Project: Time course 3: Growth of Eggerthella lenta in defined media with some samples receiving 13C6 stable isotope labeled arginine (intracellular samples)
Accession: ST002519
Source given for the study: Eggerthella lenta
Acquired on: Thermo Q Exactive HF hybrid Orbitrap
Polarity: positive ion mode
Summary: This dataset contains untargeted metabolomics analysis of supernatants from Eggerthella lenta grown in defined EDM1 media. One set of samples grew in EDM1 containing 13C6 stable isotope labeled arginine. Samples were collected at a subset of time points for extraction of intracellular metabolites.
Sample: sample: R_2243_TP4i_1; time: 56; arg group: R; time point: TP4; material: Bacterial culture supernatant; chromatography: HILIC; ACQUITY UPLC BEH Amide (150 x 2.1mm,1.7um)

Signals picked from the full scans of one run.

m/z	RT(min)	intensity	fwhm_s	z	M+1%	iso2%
215.103	3.71	8.9e4	15	-	-	-
437.796	3.73	4.7e4	16	-	-	-
182.998	3.74	4.6e4	8	-	-	-
459.835	3.74	4.1e4	8	-	-	-
359.910	3.75	7.2e4	9	-	-	-
118.126	3.76	8.0e4	4	-	-	-
214.040	3.76	4.8e4	4	-	-	-
74.100	3.76	4.7e4	6	-	-	-
213.980	3.77	1.5e5	9	-	-	-
214.119	3.77	8.3e4	3	-	-	-
119.082	3.78	9.0e4	50	-	-	-
214.116	3.79	1.5e5	15	-	-	-
197.168	3.79	9.4e4	9	-	-	-
255.006	3.79	5.2e4	9	-	-	-
214.140	3.79	4.4e4	4	-	-	-
182.941	3.79	4.1e4	5	-	-	-
198.177	3.80	3.2e5	30	-	-	-
214.150	3.80	2.0e5	6	-	-	-
227.220	3.80	5.0e4	17	-	-	-
140.967	3.80	4.3e4	4	-	-	-
209.946	3.81	5.6e4	22	-	-	-
196.222	3.82	6.5e4	5	-	-	-
338.342	3.82	6.3e4	34	-	-	-
198.196	3.83	8.5e4	12	-	-	-
115.964	3.83	8.4e4	23	-	-	-
197.168	3.83	7.9e4	5	-	-	-
217.098	3.83	7.0e4	47	-	-	-
119.120	3.83	5.0e4	6	-	-	-
241.228	3.83	4.8e4	12	-	-	-
196.161	3.84	2.5e5	14	-	-	-
214.977	3.84	1.0e5	9	-	-	-
144.989	3.84	7.8e4	12	-	-	-
348.238	3.84	6.4e4	7	-	-	-
208.170	3.84	5.9e4	79	-	-	-
277.860	3.84	4.6e4	56	-	-	-
184.540	3.84	4.3e4	4	-	-	-
214.109	3.85	3.3e5	9	-	-	-
214.064	3.85	1.1e5	17	-	-	-
214.120	3.85	1.1e5	20	-	-	-
196.187	3.85	6.8e4	6	-	-	-
74.109	3.85	5.8e4	21	-	-	-
183.001	3.85	4.9e4	12	-	-	-
99.014	3.85	4.6e4	8	-	-	-
142.086	3.86	6.9e5	142	-	-	-
243.207	3.86	1.6e5	9	-	-	-
196.156	3.86	9.5e4	10	-	-	-
320.280	3.86	7.3e4	15	-	-	-
183.030	3.86	5.3e4	33	-	-	-
336.311	3.86	4.8e4	24	-	-	-
144.963	3.86	4.8e4	14	-	-	-
214.033	3.87	2.8e5	20	-	-	-
160.133	3.87	2.4e5	8	1	12	-
141.952	3.87	1.6e5	34	-	-	-
215.105	3.88	9.3e4	3	-	-	-
482.405	3.88	4.2e4	8	-	-	-
158.024	3.91	9.6e4	12	-	-	-
108.058	3.91	5.0e4	6	-	-	-
78.042	3.91	4.7e4	4	-	-	-
198.196	3.93	7.4e4	5	-	-	-
219.048	3.93	5.3e4	43	-	-	-
99.014	3.93	5.1e4	6	-	-	-
196.219	3.94	7.7e4	52	-	-	-
143.090	3.94	6.6e4	55	-	-	-
320.885	3.94	5.0e4	11	-	-	-
196.097	3.94	4.8e4	3	-	-	-
214.070	3.95	3.1e5	8	-	-	-
214.149	3.95	2.6e5	7	-	-	-
214.035	3.95	2.1e5	7	-	-	-
196.152	3.95	9.1e4	8	-	-	-
196.222	3.95	6.7e4	6	-	-	-
153.102	3.95	6.2e4	7	-	-	-
182.969	3.95	5.4e4	30	-	-	-
449.815	3.95	5.0e4	31	-	-	-
201.976	3.95	4.9e4	11	-	-	-
196.145	3.95	4.7e4	20	-	-	-
87.004	3.95	4.7e4	9	-	-	-
196.119	3.96	7.6e4	26	-	-	-
232.113	3.98	4.2e4	8	-	-	-
214.112	3.99	2.0e5	16	-	-	-
184.989	3.99	6.1e4	3	-	-	-
140.107	4.00	3.0e5	11	-	-	-
162.058	4.00	2.5e5	32	-	-	-
196.180	4.00	2.1e5	28	-	-	-
128.107	4.00	2.0e5	10	-	-	-
197.168	4.00	1.1e5	17	-	-	-
183.984	4.01	1.3e5	3	-	-	-
197.168	4.01	8.5e4	16	-	-	-
441.788	4.02	7.0e4	14	-	-	-
214.131	4.02	6.3e4	15	-	-	-
196.188	4.04	5.8e4	14	-	-	-
227.220	4.04	4.4e4	7	-	-	-
61.040	4.05	3.6e5	107	-	-	-
214.067	4.05	2.0e5	8	-	-	-
190.144	4.05	1.7e5	8	-	-	-
140.967	4.05	4.7e4	31	-	-	-
213.974	4.05	4.5e4	8	-	-	-
442.290	4.05	4.2e4	10	-	-	-
77.039	4.06	6.6e5	43	-	-	-
214.030	4.06	2.4e5	7	-	-	-
278.186	4.06	8.5e4	5	-	-	-
304.285	4.06	5.7e4	25	-	-	-
99.013	4.06	5.2e4	4	-	-	-
400.822	4.06	5.0e4	32	-	-	-
188.107	4.06	4.7e4	5	-	-	-
178.035	4.06	4.3e4	38	-	-	-
182.938	4.06	4.1e4	6	-	-	-
214.972	4.06	1.4e5	5	-	-	-
213.213	4.06	1.3e5	5	-	-	-
196.156	4.06	1.0e5	10	-	-	-
114.091	4.08	5.1e5	158	-	-	-
148.133	4.08	3.3e5	6	-	-	-
166.098	4.08	1.4e5	153	-	-	-
331.916	4.08	6.4e4	26	-	-	-
214.049	4.08	5.9e4	11	-	-	-
99.969	4.08	5.8e4	7	-	-	-
99.055	4.08	5.3e4	28	-	-	-
313.144	4.08	5.2e4	55	-	-	-
214.204	4.08	4.7e4	6	-	-	-
182.969	4.08	4.6e4	11	-	-	-
154.123	4.08	4.5e4	24	-	-	-
214.040	4.08	4.5e4	8	-	-	-
194.118	4.08	4.5e4	12	-	-	-
135.102	4.08	4.4e4	38	-	-	-
215.105	4.09	1.0e5	10	-	-	-
198.196	4.09	8.1e4	11	-	-	-
188.129	4.09	4.4e4	4	-	-	-
366.798	4.09	4.2e4	16	-	-	-
192.102	4.11	2.3e5	201	1	17	-
196.161	4.11	2.2e5	10	-	-	-
141.953	4.11	1.6e5	6	-	-	-
196.120	4.11	8.1e4	15	-	-	-
260.259	4.11	6.1e4	19	-	-	-
136.076	4.11	4.8e4	35	-	-	-
99.014	4.12	5.8e4	5	-	-	-
214.150	4.13	2.5e5	9	-	-	-
371.316	4.13	4.4e4	17	-	-	-
196.151	4.14	6.2e4	9	-	-	-
141.988	4.15	4.6e4	4	-	-	-
196.187	4.17	6.5e4	16	-	-	-
146.097	4.17	4.6e4	15	-	-	-
183.032	4.17	4.5e4	7	-	-	-
60.045	4.18	5.6e5	31	-	-	-
214.109	4.18	3.0e5	17	-	-	-
141.952	4.18	1.7e5	14	-	-	-
214.972	4.18	1.3e5	6	-	-	-
197.168	4.18	7.6e4	16	-	-	-
218.091	4.18	5.0e4	24	-	-	-
86.060	4.19	5.1e5	5	-	-	-
147.077	4.19	3.2e5	5	-	-	-
182.977	4.19	1.5e5	50	-	-	-
115.964	4.19	7.7e4	20	-	-	-
187.985	4.19	5.1e4	14	-	-	-
214.060	4.20	8.0e4	25	-	-	-
242.023	4.20	6.5e4	6	-	-	-
99.014	4.20	5.3e4	2	-	-	-
124.112	4.20	5.0e4	18	-	-	-
77.999	4.20	4.5e4	3	-	-	-
176.144	4.20	4.3e4	28	-	-	-
186.956	4.20	4.2e4	11	-	-	-
74.109	4.21	9.5e4	12	-	-	-
74.085	4.21	7.7e4	6	-	-	-
160.133	4.23	1.2e5	8	-	-	-
214.130	4.23	6.1e4	9	-	-	-
214.029	4.25	2.2e5	8	-	-	-
331.205	4.25	1.6e5	17	-	-	-
214.116	4.25	1.4e5	32	-	-	-
299.162	4.25	1.1e5	8	-	-	-
197.001	4.25	5.7e4	13	-	-	-
214.048	4.25	4.9e4	6	-	-	-
228.008	4.26	5.3e4	14	-	-	-
343.212	4.26	5.2e4	29	-	-	-
214.123	4.28	9.9e4	5	-	-	-
256.176	4.28	4.8e4	24	-	-	-
177.132	4.28	4.1e4	8	-	-	-
214.035	4.29	1.6e5	7	-	-	-
69.045	4.29	7.8e4	8	-	-	-
196.223	4.29	4.6e4	8	-	-	-
151.097	4.29	4.4e4	16	-	-	-
176.128	4.30	4.7e5	11	-	-	-
198.177	4.30	2.6e5	5	-	-	-
196.155	4.30	8.9e4	15	-	-	-
184.169	4.30	4.5e4	11	-	-	-
139.999	4.31	1.3e5	65	-	-	-
183.030	4.31	7.7e4	11	-	-	-
60.058	4.31	6.0e4	13	-	-	-
183.001	4.31	5.8e4	16	-	-	-
256.300	4.31	5.0e4	8	-	-	-
432.823	4.31	5.0e4	14	-	-	-
214.205	4.31	4.7e4	7	-	-	-
184.064	4.32	3.2e5	7	-	-	-
195.123	4.32	1.1e5	23	-	-	-
237.232	4.32	9.1e4	20	-	-	-
304.892	4.32	8.3e4	24	-	-	-
96.961	4.33	1.2e5	28	-	-	-
152.071	4.33	5.4e4	8	-	-	-
214.977	4.35	7.9e4	4	-	-	-
213.207	4.35	6.7e4	12	-	-	-
193.170	4.35	4.1e4	5	-	-	-
139.075	4.36	4.5e4	8	-	-	-
141.953	4.36	1.8e5	2	-	-	-
213.975	4.36	5.3e4	43	-	-	-
462.147	4.36	5.2e4	19	-	-	-
228.232	4.36	5.0e4	16	-	-	-
356.044	4.36	4.5e4	7	-	-	-
183.033	4.37	4.8e4	8	-	-	-
214.112	4.38	2.2e5	8	-	-	-
115.964	4.38	8.9e4	33	-	-	-
140.967	4.38	7.1e4	9	-	-	-
135.102	4.38	5.6e4	19	-	-	-
117.110	4.38	5.4e4	13	-	-	-
214.052	4.38	4.8e4	5	-	-	-
197.980	4.38	4.8e4	4	-	-	-
196.161	4.39	2.8e5	15	-	-	-
198.177	4.39	2.7e5	6	-	-	-
98.961	4.39	2.6e5	102	-	-	-
214.064	4.39	1.2e5	8	-	-	-
196.156	4.39	1.1e5	4	-	-	-
214.119	4.39	9.7e4	4	-	-	-
99.014	4.39	6.8e4	9	-	-	-
866.620	4.39	5.2e4	7	-	-	-
183.985	4.40	1.2e5	9	-	-	-
104.107	4.40	1.1e5	5	-	-	-
124.076	4.40	5.3e4	10	-	-	-
200.074	4.41	4.2e4	16	-	-	-
187.985	4.42	5.9e4	4	-	-	-
214.030	4.43	2.2e5	3	-	-	-
441.788	4.43	1.2e5	8	-	-	-
437.796	4.43	4.1e4	4	-	-	-
214.977	4.44	5.5e4	6	-	-	-
182.969	4.44	5.2e4	25	-	-	-
77.999	4.44	4.5e4	6	-	-	-
118.943	4.45	6.7e4	16	-	-	-
277.860	4.45	4.8e4	14	-	-	-
73.076	4.46	3.7e5	107	-	-	-
198.177	4.46	2.5e5	4	-	-	-
182.976	4.46	2.1e5	19	-	-	-
139.050	4.46	1.3e5	72	-	-	-
99.014	4.46	7.4e4	3	-	-	-
442.290	4.46	7.1e4	7	-	-	-
227.175	4.46	5.0e4	14	-	-	-
294.861	4.46	4.7e4	3	-	-	-
214.972	4.48	1.4e5	8	-	-	-
304.212	4.48	8.5e4	4	-	-	-
60.058	4.48	6.8e4	11	-	-	-
145.105	4.49	6.0e4	82	-	-	-
394.353	4.49	4.9e4	45	-	-	-
162.149	4.49	4.3e4	13	-	-	-
187.981	4.49	4.2e4	4	-	-	-
109.076	4.49	4.2e4	10	-	-	-
214.112	4.50	2.4e5	7	-	-	-
197.168	4.50	8.5e4	7	-	-	-
338.342	4.50	5.1e4	12	-	-	-
371.316	4.50	4.9e4	18	-	-	-
400.822	4.50	4.3e4	14	-	-	-
217.098	4.51	7.1e4	33	-	-	-
218.091	4.51	6.5e4	16	-	-	-
198.177	4.52	2.9e5	18	-	-	-
143.963	4.52	1.6e5	58	-	-	-
160.973	4.52	1.4e5	56	-	-	-
140.967	4.52	6.9e4	8	-	-	-
168.920	4.52	4.7e4	6	-	-	-
182.995	4.53	2.5e5	67	-	-	-
226.090	4.53	1.8e5	7	-	-	-
214.057	4.53	1.1e5	3	-	-	-
195.186	4.53	7.7e4	26	-	-	-
228.232	4.53	6.7e4	18	-	-	-
231.130	4.53	6.6e4	8	-	-	-
224.988	4.53	6.5e4	10	-	-	-
183.001	4.53	6.4e4	14	-	-	-
167.090	4.53	6.2e4	51	-	-	-
460.270	4.53	5.9e4	30	-	-	-
318.908	4.53	5.1e4	8	-	-	-
208.170	4.53	4.6e4	5	-	-	-
227.220	4.53	4.4e4	10	-	-	-
289.889	4.54	4.0e5	51	-	-	-
196.152	4.54	6.4e4	4	-	-	-
366.798	4.54	6.2e4	35	-	-	-
404.816	4.54	6.0e4	41	-	-	-
432.823	4.54	5.6e4	29	-	-	-
241.228	4.54	5.4e4	55	-	-	-
196.180	4.55	2.1e5	44	-	-	-
291.885	4.55	1.6e5	38	-	-	-
111.055	4.55	8.7e4	47	-	-	-
78.042	4.55	5.1e4	9	-	-	-
214.205	4.55	5.0e4	8	-	-	-
140.127	4.55	4.2e4	25	-	-	-
146.097	4.55	4.2e4	6	-	-	-
125.071	4.56	2.9e5	66	-	-	-
538.723	4.56	1.2e5	52	-	-	-
187.985	4.56	7.5e4	6	-	-	-
99.969	4.56	4.4e4	14	-	-	-
214.116	4.56	1.7e5	13	-	-	-
214.060	4.56	1.1e5	4	-	-	-
137.988	4.56	1.0e5	26	-	-	-
99.014	4.56	6.3e4	4	-	-	-
198.160	4.56	5.7e4	24	-	-	-
248.863	4.56	5.7e4	14	-	-	-
97.973	4.56	5.7e4	14	-	-	-
177.980	4.56	4.5e4	35	-	-	-
182.998	4.57	1.2e5	32	-	-	-
181.170	4.57	6.0e4	32	-	-	-
438.379	4.57	4.5e4	24	-	-	-
121.065	4.57	4.1e4	3	-	-	-
356.044	4.58	4.6e4	5	-	-	-
141.102	4.59	6.4e4	15	-	-	-
182.977	4.60	2.5e5	24	-	-	-
169.977	4.60	6.9e4	23	-	-	-
214.053	4.60	6.5e4	3	-	-	-
214.130	4.60	6.0e4	4	-	-	-
188.129	4.60	4.4e4	10	-	-	-
154.086	4.61	1.3e5	6	-	-	-
880.636	4.61	8.5e4	4	1	56	-
151.097	4.61	4.1e4	29	-	-	-
192.160	4.62	3.2e5	8	-	-	-
214.144	4.62	2.0e5	7	-	-	-
113.071	4.62	8.4e4	13	-	-	-
60.058	4.62	8.0e4	3	-	-	-
306.902	4.62	7.5e4	32	-	-	-
233.122	4.62	6.1e4	55	-	-	-
201.976	4.62	4.8e4	41	-	-	-
89.107	4.62	4.7e4	7	-	-	-
300.202	4.62	4.7e4	22	-	-	-
176.960	4.62	4.3e4	20	-	-	-
130.159	4.63	4.3e5	40	1	10	-
866.620	4.63	8.2e4	3	-	-	-
197.168	4.63	7.9e4	6	-	-	-
140.967	4.63	6.0e4	6	-	-	-
97.965	4.63	5.4e4	12	-	-	-
209.092	4.63	4.6e4	8	-	-	-
105.070	4.64	1.7e5	5	-	-	-
244.867	4.64	8.8e4	45	-	-	-
183.985	4.65	1.1e5	5	-	-	-
219.048	4.65	4.3e4	14	-	-	-
182.978	4.66	2.0e5	24	-	-	-
99.014	4.66	9.2e4	4	-	-	-
198.112	4.67	7.7e4	7	-	-	-
60.057	4.67	6.6e4	4	-	-	-
313.143	4.67	4.6e4	29	-	-	-
214.055	4.68	7.6e4	5	-	-	-
214.126	4.68	7.5e4	4	-	-	-
141.969	4.68	7.3e4	6	-	-	-
99.948	4.68	5.0e4	15	-	-	-
182.191	4.69	1.7e5	21	-	-	-
198.196	4.69	8.8e4	36	-	-	-
332.207	4.69	8.8e4	5	-	-	-
214.130	4.69	6.7e4	4	-	-	-
407.824	4.69	6.6e4	25	-	-	-
258.886	4.69	4.7e4	48	-	-	-
332.912	4.70	1.1e5	26	-	-	-
144.102	4.70	5.7e5	256	-	-	-
71.971	4.70	4.9e4	56	-	-	-
536.728	4.70	4.9e4	19	-	-	-
309.895	4.70	4.7e4	48	-	-	-
141.965	4.71	2.7e5	40	-	-	-
96.961	4.71	1.9e5	45	-	-	-
215.105	4.71	1.1e5	12	-	-	-
328.121	4.71	8.8e4	7	-	-	-
182.939	4.71	7.7e4	4	-	-	-
97.973	4.71	6.3e4	12	-	-	-
423.275	4.71	4.3e4	3	-	-	-
214.150	4.72	2.5e5	3	-	-	-
196.155	4.72	9.0e4	6	-	-	-
74.109	4.72	6.0e4	4	-	-	-
285.894	4.73	6.1e5	57	-	-	-
196.161	4.73	2.1e5	7	-	-	-
184.989	4.73	1.1e5	57	-	-	-
99.014	4.73	1.0e5	8	-	-	-
140.967	4.73	8.5e4	4	-	-	-
357.824	4.73	6.4e4	33	-	-	-
518.318	4.73	4.8e4	14	-	-	-
337.121	4.73	4.3e4	16	-	-	-
460.270	4.73	4.1e4	6	-	-	-
100.932	4.74	3.4e5	49	-	-	-
433.820	4.74	3.0e5	56	-	-	-
318.793	4.74	2.2e5	24	-	-	-
160.970	4.74	1.1e5	24	-	-	-
183.030	4.74	8.1e4	18	-	-	-
118.943	4.74	7.6e4	27	-	-	-
78.042	4.74	5.3e4	22	-	-	-
208.170	4.74	5.0e4	27	-	-	-
127.968	4.74	4.4e4	30	-	-	-
141.484	4.74	4.3e4	6	-	-	-
182.993	4.75	2.2e5	17	-	-	-
274.274	4.75	2.0e5	24	-	-	-
158.973	4.75	1.7e5	64	-	-	-
303.904	4.75	1.3e5	45	-	-	-
246.243	4.75	1.1e5	7	-	-	-
177.980	4.75	5.6e4	8	-	-	-
234.115	4.75	5.2e4	21	-	-	-
187.017	4.75	5.0e4	23	-	-	-
214.034	4.76	3.2e5	6	-	-	-
286.892	4.76	2.9e5	49	-	-	-
264.873	4.76	2.3e5	52	-	-	-
96.972	4.76	2.1e5	46	-	-	-
142.956	4.76	1.2e5	40	-	-	-
214.055	4.76	1.0e5	21	-	-	-
182.940	4.76	7.2e4	17	-	-	-
322.286	4.76	6.7e4	13	-	-	-
115.979	4.76	6.3e4	32	-	-	-
435.820	4.76	5.6e4	27	-	-	-
